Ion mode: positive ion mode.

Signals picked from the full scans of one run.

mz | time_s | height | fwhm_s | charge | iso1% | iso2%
249.918 | 952 | 1.7e1 | 2 | - | - | -
338.345 | 953 | 6.8e1 | 5 | - | - | -
520.480 | 953 | 5.7e1 | 11 | - | - | -
546.506 | 953 | 5.4e1 | 10 | - | - | -
603.566 | 953 | 4.2e1 | 10 | - | - | -
485.344 | 953 | 3.4e1 | 9 | - | - | -
702.685 | 953 | 3.3e1 | 4 | - | - | -
504.454 | 953 | 2.4e1 | 5 | - | - | -
669.625 | 953 | 2.3e1 | 3 | - | - | -
136.021 | 953 | 1.6e1 | 4 | - | - | -
593.581 | 953 | 6.3e1 | 14 | - | - | -
542.555 | 953 | 4.4e1 | 7 | - | - | -
549.509 | 953 | 4.1e1 | 6 | - | - | -
631.598 | 953 | 3.6e1 | 6 | - | - | -
573.515 | 953 | 2.4e1 | 4 | - | - | -
495.461 | 953 | 2.3e1 | 4 | - | - | -
720.717 | 953 | 2.2e1 | 7 | - | - | -
138.968 | 953 | 1.6e1 | 4 | - | - | -
512.517 | 954 | 6.7e1 | 11 | 1 | 41 | -
650.660 | 954 | 5.7e1 | 6 | - | - | -
639.652 | 954 | 3.6e1 | 4 | - | - | -
706.708 | 954 | 2.7e1 | 5 | - | - | -
659.637 | 954 | 2.4e1 | 3 | - | - | -
186.147 | 954 | 1.3e1 | 4 | - | - | -
619.608 | 954 | 5.6e1 | 5 | - | - | -
644.605 | 954 | 5.6e1 | 6 | - | - | -
498.496 | 954 | 5.5e1 | 11 | - | - | -
652.662 | 954 | 4.8e1 | 7 | - | - | -
633.603 | 954 | 3.9e1 | 9 | - | - | -
661.645 | 954 | 3.8e1 | 11 | - | - | -
575.546 | 954 | 3.4e1 | 5 | - | - | -
523.498 | 954 | 3.2e1 | 5 | - | - | -
700.682 | 954 | 3.1e1 | 5 | - | - | -
665.666 | 954 | 2.7e1 | 10 | - | - | -
667.699 | 954 | 1.9e1 | 3 | - | - | -
516.454 | 954 | 1.8e1 | 17 | - | - | -
707.700 | 954 | 1.5e1 | 6 | - | - | -
341.259 | 954 | 1.4e1 | 4 | - | - | -
569.583 | 955 | 5.4e1 | 30 | - | - | -
482.465 | 955 | 4.4e1 | 9 | - | - | -
611.620 | 955 | 3.9e1 | 3 | - | - | -
453.792 | 955 | 2.6e1 | 5 | - | - | -
452.411 | 955 | 1.6e1 | 5 | - | - | -
565.553 | 955 | 6.9e1 | 6 | - | - | -
579.568 | 955 | 6.7e1 | 28 | - | - | -
555.570 | 955 | 5.2e1 | 8 | - | - | -
688.677 | 955 | 3.7e1 | 8 | - | - | -
145.954 | 955 | 3.5e1 | 16 | - | - | -
499.508 | 955 | 2.5e1 | 5 | - | - | -
668.602 | 955 | 2.5e1 | 8 | - | - | -
422.323 | 955 | 1.9e1 | 6 | - | - | -
605.585 | 956 | 5.6e1 | 16 | - | - | -
621.602 | 956 | 5.1e1 | 3 | - | - | -
678.681 | 956 | 4.4e1 | 11 | - | - | -
397.294 | 956 | 3.8e1 | 3 | - | - | -
535.509 | 956 | 3.8e1 | 6 | - | - | -
484.483 | 956 | 3.5e1 | 4 | - | - | -
497.488 | 956 | 2.7e1 | 8 | - | - | -
165.991 | 956 | 2.2e1 | 9 | - | - | -
685.648 | 956 | 2.0e1 | 8 | - | - | -
441.315 | 956 | 4.9e1 | 4 | - | - | -
567.572 | 956 | 4.8e1 | 6 | - | - | -
612.536 | 956 | 3.6e1 | 5 | - | - | -
527.531 | 956 | 3.5e1 | 4 | - | - | -
561.522 | 956 | 3.3e1 | 4 | - | - | -
100.012 | 956 | 3.1e1 | 7 | - | - | -
140.996 | 957 | 6.9e1 | 8 | - | - | -
662.655 | 957 | 6.0e1 | 14 | - | - | -
525.516 | 957 | 4.9e1 | 12 | - | - | -
666.664 | 957 | 4.5e1 | 7 | - | - | -
649.654 | 957 | 4.3e1 | 4 | - | - | -
686.653 | 957 | 3.5e1 | 9 | - | - | -
486.493 | 957 | 2.9e1 | 5 | - | - | -
629.573 | 957 | 2.8e1 | 5 | - | - | -
471.334 | 957 | 2.1e1 | 5 | - | - | -
703.699 | 957 | 1.7e1 | 8 | - | - | -
454.442 | 957 | 1.5e1 | 7 | - | - | -
664.664 | 957 | 5.5e1 | 4 | - | - | -
498.506 | 957 | 5.4e1 | 5 | - | - | -
642.596 | 957 | 5.3e1 | 12 | 1 | 56 | -
539.528 | 957 | 4.3e1 | 3 | - | - | -
511.504 | 957 | 3.1e1 | 6 | - | - | -
509.492 | 957 | 3.0e1 | 10 | - | - | -
601.547 | 957 | 2.5e1 | 5 | - | - | -
521.478 | 957 | 2.4e1 | 5 | - | - | -
701.674 | 957 | 1.9e1 | 12 | - | - | -
663.460 | 957 | 1.6e1 | 5 | - | - | -
545.497 | 957 | 1.4e1 | 7 | - | - | -
304.885 | 957 | 1.3e1 | 7 | - | - | -
674.663 | 958 | 5.4e1 | 12 | - | - | -
672.645 | 958 | 4.9e1 | 19 | - | - | -
494.473 | 958 | 4.6e1 | 14 | - | - | -
689.672 | 958 | 2.5e1 | 8 | - | - | -
706.716 | 958 | 2.1e1 | 4 | - | - | -
614.559 | 958 | 5.9e1 | 13 | - | - | -
496.486 | 958 | 5.4e1 | 5 | - | - | -
551.530 | 958 | 5.2e1 | 9 | - | - | -
631.599 | 958 | 3.7e1 | 4 | - | - | -
186.150 | 958 | 1.5e1 | 5 | - | - | -
560.523 | 959 | 6.0e1 | 2 | - | - | -
